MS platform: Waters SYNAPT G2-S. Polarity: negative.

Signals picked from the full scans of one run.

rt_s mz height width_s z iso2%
71 121.030 5.3e2 11 - -
71 254.926 4.7e2 30 - -
71 486.616 4.3e2 11 - -
73 593.163 6.6e2 36 - -
73 321.904 5.3e2 29 - -
73 871.039 4.5e2 47 - -
73 914.944 4.2e2 11 - -
73 132.983 3.8e2 23 - -
75 250.841 6.9e2 27 - -
75 457.319 5.7e2 21 - -
75 259.934 5.2e2 30 - -
75 186.939 5.1e2 21 - -
75 100.933 4.4e2 63 - -
77 308.897 7.0e2 17 - -
77 1056.336 6.3e2 17 - -
77 296.846 6.1e2 77 - -
77 468.821 6.0e2 21 - -
77 260.919 5.8e2 36 - -
77 315.255 5.7e2 34 - -
77 473.146 5.2e2 23 - -
79 513.667 5.8e2 36 - -
79 220.949 5.1e2 11 - -
79 541.121 4.9e2 38 - -
79 325.865 4.8e2 47 - -
83 514.609 6.9e2 70 - -
83 313.165 6.8e2 15 - -
83 434.872 5.6e2 57 - -
85 340.856 8.7e2 70 - -
85 442.495 8.6e2 64 - -
85 291.883 7.2e2 38 - -
85 337.029 5.4e2 34 - -
85 1018.276 4.1e2 23 - -
87 479.973 1.0e3 11 - -
87 624.355 7.1e2 36 - -
87 326.851 5.3e2 19 - -
87 250.146 5.2e2 23 - -
87 159.980 4.8e2 13 - -
89 502.474 6.0e2 59 - -
89 323.130 5.4e2 15 - -
89 994.222 5.0e2 34 - -
91 425.364 6.1e2 23 - -
94 376.885 6.6e2 21 - -
94 384.860 5.8e2 13 - -
94 488.808 5.0e2 21 - -
96 195.911 8.9e2 19 - -
96 268.870 5.4e2 19 - -
96 578.311 4.5e2 17 - -
96 1001.281 4.2e2 11 - -
98 215.052 7.2e2 49 - -
98 929.070 6.4e2 15 - -
98 479.976 5.3e2 11 - -
98 313.240 4.2e2 17 - -
100 416.532 1.0e3 9 - -
102 228.892 5.7e2 28 - -
102 328.904 5.1e2 11 - -
105 508.749 4.8e2 30 - -
107 1074.280 6.1e2 79 - -
107 250.841 5.7e2 23 - -
109 326.829 5.2e2 29 - -
